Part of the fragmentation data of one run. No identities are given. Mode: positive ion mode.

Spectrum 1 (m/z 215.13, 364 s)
140.080 : 42; 141.030 : 64; 146.038 : 44; 155.188 : 40; 159.127 : 40; 168.979 : 250; 170.111 : 83; 170.939 : 71; 172.073 : 43; 173.009 : 111; 178.944 : 66; 179.940 : 43; 182.901 : 41; 185.043 : 50; 186.123 : 38; 186.954 : 307; 196.991 : 999; 198.114 : 76

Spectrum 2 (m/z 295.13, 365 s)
220.998 : 35; 230.157 : 37; 231.244 : 57; 233.125 : 46; 234.116 : 44; 235.137 : 57; 248.153 : 53; 249.132 : 143; 250.158 : 68; 251.103 : 117; 259.049 : 68; 263.145 : 42; 265.160 : 101; 267.064 : 80; 276.108 : 334; 277.143 : 999; 278.038 : 97; 285.736 : 34

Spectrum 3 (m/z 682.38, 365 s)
332.195 : 54; 445.854 : 55; 511.450 : 77; 579.495 : 90; 603.082 : 51; 620.385 : 159; 621.208 : 101; 636.277 : 58; 637.178 : 92; 638.026 : 215; 638.561 : 146; 646.151 : 141; 646.969 : 72; 651.987 : 115; 663.514 : 81; 664.090 : 999; 665.280 : 371; 666.395 : 64

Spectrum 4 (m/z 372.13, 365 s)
308.173 : 34; 309.117 : 44; 310.163 : 48; 311.143 : 34; 312.095 : 34; 324.994 : 63; 326.099 : 100; 327.046 : 67; 328.113 : 116; 329.159 : 38; 335.021 : 35; 336.043 : 133; 336.950 : 97; 342.211 : 39; 344.173 : 35; 353.118 : 281; 354.100 : 999; 355.042 : 280

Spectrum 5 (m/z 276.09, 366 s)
190.095 : 66; 212.156 : 64; 214.134 : 50; 215.094 : 50; 216.125 : 102; 217.062 : 160; 230.111 : 230; 231.013 : 54; 232.081 : 124; 233.199 : 46; 240.041 : 50; 246.122 : 45; 248.151 : 82; 256.966 : 146; 258.105 : 999; 258.928 : 122; 261.058 : 57; 266.775 : 49

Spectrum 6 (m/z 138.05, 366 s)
83.877 : 91; 92.891 : 75; 93.964 : 114; 95.022 : 133; 95.863 : 999; 96.863 : 471; 97.960 : 93; 101.863 : 50; 107.092 : 59; 109.898 : 694; 111.051 : 289; 119.866 : 612; 121.049 : 603

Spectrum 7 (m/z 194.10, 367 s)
57.982 : 33; 123.892 : 150; 134.034 : 31; 134.907 : 53; 136.000 : 61; 137.949 : 69; 148.011 : 173; 148.865 : 95; 150.003 : 83; 151.100 : 121; 152.036 : 148; 152.878 : 108; 162.139 : 53; 165.128 : 39; 166.091 : 196; 176.030 : 999; 177.116 : 244

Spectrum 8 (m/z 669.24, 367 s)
428.977 : 39; 443.349 : 41; 511.264 : 60; 606.720 : 39; 607.995 : 48; 609.146 : 41; 623.188 : 70; 624.308 : 70; 625.165 : 107; 626.165 : 39; 633.017 : 148; 639.353 : 114; 647.475 : 40; 650.080 : 118; 651.074 : 999; 651.702 : 73; 652.208 : 134; 660.191 : 62

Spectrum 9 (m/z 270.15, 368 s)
152.165 : 32; 153.095 : 34; 168.174 : 61; 187.864 : 32; 210.103 : 168; 224.091 : 169; 225.080 : 55; 226.172 : 101; 228.173 : 64; 234.197 : 147; 238.209 : 48; 240.128 : 183; 242.120 : 90; 252.100 : 999; 253.027 : 528; 261.178 : 32

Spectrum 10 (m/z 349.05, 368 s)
259.114 : 32; 274.056 : 31; 285.073 : 46; 286.143 : 32; 287.113 : 48; 289.131 : 37; 302.085 : 42; 303.051 : 98; 304.106 : 67; 305.126 : 93; 312.192 : 41; 313.009 : 68; 318.110 : 33; 319.138 : 96; 321.105 : 43; 330.143 : 267; 331.118 : 999; 332.128 : 106

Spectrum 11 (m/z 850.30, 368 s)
399.081 : 80; 436.396 : 108; 438.240 : 129; 448.233 : 140; 464.947 : 90; 467.210 : 152; 534.258 : 94; 688.049 : 152; 702.090 : 82; 719.240 : 88; 769.925 : 115; 806.337 : 148; 809.792 : 272; 814.213 : 176; 815.105 : 110; 820.374 : 153; 825.298 : 115; 832.301 : 999

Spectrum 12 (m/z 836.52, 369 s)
349.912 : 77; 438.328 : 112; 455.117 : 156; 461.206 : 132; 483.325 : 142; 546.914 : 84; 693.195 : 146; 736.231 : 101; 759.140 : 88; 769.981 : 122; 785.905 : 89; 790.246 : 100; 792.377 : 155; 800.315 : 245; 806.387 : 180; 807.537 : 93; 818.255 : 999; 819.197 : 423

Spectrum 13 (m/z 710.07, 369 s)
346.725 : 52; 549.308 : 56; 592.137 : 62; 630.258 : 53; 637.920 : 72; 648.005 : 52; 650.193 : 113; 665.335 : 253; 666.182 : 148; 673.227 : 147; 674.083 : 174; 679.201 : 53; 680.317 : 73; 691.206 : 606; 692.056 : 999; 692.907 : 95; 699.446 : 70; 700.766 : 67

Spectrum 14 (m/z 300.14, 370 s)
186.015 : 230; 212.255 : 33; 226.195 : 35; 232.167 : 59; 236.091 : 51; 238.115 : 62; 239.201 : 41; 240.142 : 65; 241.229 : 35; 254.085 : 194; 255.124 : 100; 256.091 : 141; 264.138 : 108; 265.101 : 48; 271.969 : 48; 281.177 : 139; 282.089 : 999; 283.012 : 146

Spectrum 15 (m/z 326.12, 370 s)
262.053 : 39; 266.050 : 54; 268.060 : 41; 269.050 : 70; 270.249 : 30; 280.055 : 138; 282.128 : 68; 290.047 : 94; 298.116 : 55; 308.090 : 999; 309.106 : 136

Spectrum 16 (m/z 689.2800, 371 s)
399.285 : 47; 513.167 : 57; 517.839 : 55; 586.172 : 65; 609.209 : 82; 627.228 : 72; 643.192 : 54; 644.236 : 81; 645.223 : 194; 653.035 : 215; 654.460 : 68; 657.014 : 51; 658.459 : 56; 659.423 : 169; 670.113 : 207; 671.059 : 999; 671.798 : 126; 673.807 : 83

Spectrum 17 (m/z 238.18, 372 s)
163.938 : 53; 168.022 : 75; 173.118 : 47; 175.106 : 34; 178.132 : 290; 179.025 : 80; 191.087 : 41; 192.145 : 143; 194.092 : 46; 196.075 : 87; 202.091 : 37; 208.156 : 61; 210.156 : 131; 220.042 : 999; 221.052 : 94

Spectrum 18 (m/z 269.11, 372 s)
194.146 : 36; 208.104 : 77; 209.078 : 124; 210.079 : 35; 223.149 : 135; 224.032 : 44; 225.034 : 98; 227.068 : 33; 233.085 : 95; 237.073 : 48; 239.061 : 86; 241.063 : 89; 250.917 : 999; 252.037 : 107; 260.011 : 55

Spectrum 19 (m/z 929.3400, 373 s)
316.987 : 122; 392.188 : 112; 596.203 : 268; 601.464 : 133; 633.840 : 106; 796.239 : 253; 804.416 : 153; 831.561 : 123; 841.091 : 182; 847.326 : 182; 867.064 : 265; 888.982 : 123; 893.184 : 322; 896.483 : 107; 897.004 : 124; 900.292 : 216; 910.131 : 300; 911.014 : 999

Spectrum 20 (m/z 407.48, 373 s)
333.242 : 32; 343.206 : 58; 345.293 : 72; 346.253 : 48; 348.145 : 75; 361.102 : 121; 362.086 : 97; 363.119 : 143; 364.144 : 54; 371.098 : 120; 372.086 : 75; 377.185 : 73; 378.127 : 57; 379.207 : 57; 380.145 : 36; 389.135 : 999; 390.118 : 545; 391.169 : 36

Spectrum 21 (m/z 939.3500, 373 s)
350.246 : 209; 492.728 : 239; 519.446 : 178; 538.322 : 155; 712.563 : 275; 758.340 : 356; 760.988 : 262; 809.169 : 199; 828.013 : 155; 857.513 : 225; 876.968 : 251; 885.114 : 184; 899.249 : 437; 903.318 : 315; 904.062 : 202; 909.230 : 167; 921.238 : 999; 924.199 : 168

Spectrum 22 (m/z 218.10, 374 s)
125.917 : 70; 142.996 : 31; 158.032 : 39; 168.007 : 131; 172.021 : 149; 174.062 : 88; 175.078 : 51; 176.024 : 85; 185.899 : 78; 188.084 : 46; 189.135 : 47; 189.993 : 133; 200.077 : 999; 201.156 : 115; 203.141 : 47

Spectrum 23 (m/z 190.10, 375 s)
120.005 : 999; 144.011 : 60; 146.929 : 32; 162.031 : 467; 172.060 : 273; 173.059 : 84; 181.091 : 41

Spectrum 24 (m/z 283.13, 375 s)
209.062 : 53; 211.124 : 37; 221.058 : 36; 222.129 : 50; 223.061 : 84; 224.173 : 35; 235.048 : 39; 236.186 : 35; 237.093 : 213; 239.078 : 85; 241.123 : 51; 246.975 : 131; 253.095 : 80; 255.049 : 87; 264.157 : 186; 265.064 : 999; 266.106 : 175; 273.782 : 53

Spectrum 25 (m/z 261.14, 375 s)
86.038 : 219; 131.997 : 999; 198.138 : 56; 201.064 : 61; 202.030 : 70; 215.080 : 201; 216.050 : 61; 217.056 : 202; 218.065 : 59; 218.997 : 290; 225.150 : 55; 231.093 : 140; 231.996 : 47; 233.023 : 132; 242.134 : 67; 243.081 : 995; 244.047 : 460; 245.982 : 56

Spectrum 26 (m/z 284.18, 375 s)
182.146 : 32; 222.208 : 44; 224.096 : 102; 236.106 : 31; 238.092 : 159; 239.033 : 70; 240.095 : 144; 248.045 : 144; 252.086 : 38; 254.105 : 64; 256.148 : 62; 266.027 : 999; 267.013 : 127; 274.806 : 65

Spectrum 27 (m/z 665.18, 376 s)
572.988 : 69; 582.230 : 46; 593.366 : 47; 603.142 : 134; 610.830 : 58; 611.805 : 49; 618.150 : 78; 619.224 : 62; 620.462 : 51; 621.208 : 198; 629.145 : 214; 630.001 : 57; 635.572 : 107; 646.139 : 117; 647.088 : 999; 647.808 : 147; 648.385 : 70; 656.517 : 83

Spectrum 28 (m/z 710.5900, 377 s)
319.908 : 77; 420.375 : 65; 585.097 : 68; 622.399 : 92; 624.376 : 67; 630.258 : 81; 635.371 : 109; 649.395 : 222; 656.226 : 74; 666.190 : 67; 667.228 : 133; 674.091 : 333; 674.928 : 116; 678.357 : 166; 680.131 : 176; 691.740 : 266; 692.286 : 999; 693.143 : 645

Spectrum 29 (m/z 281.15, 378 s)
146.973 : 268; 164.973 : 65; 183.022 : 36; 215.118 : 33; 219.039 : 42; 221.150 : 48; 222.232 : 30; 233.054 : 40; 235.079 : 118; 236.147 : 65; 237.101 : 103; 245.019 : 124; 251.014 : 76; 253.054 : 84; 262.229 : 132; 263.017 : 999; 264.129 : 116

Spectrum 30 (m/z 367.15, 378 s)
303.037 : 44; 304.185 : 34; 305.074 : 56; 306.100 : 31; 307.135 : 44; 320.164 : 54; 321.106 : 95; 322.122 : 63; 323.210 : 95; 331.170 : 110; 336.227 : 35; 337.145 : 72; 339.007 : 37; 348.256 : 273; 349.072 : 999; 350.064 : 126

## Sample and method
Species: Ircinia campana
MS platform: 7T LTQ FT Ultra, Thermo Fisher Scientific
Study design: Dissolved organic matter in reef seawater was profiled to test how sponge metabolism changes its composition. Seawater entering (inhalant) and exiting (exhalent) two Caribbean sponge species was compared with off reef seawater.
Sample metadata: treatment: inhalant reef water; method: reverse phase LC, positive ESI, FT-ICR; setting: near-shore hard bottom reef; material: seawater dissolved organic matter extract
Title: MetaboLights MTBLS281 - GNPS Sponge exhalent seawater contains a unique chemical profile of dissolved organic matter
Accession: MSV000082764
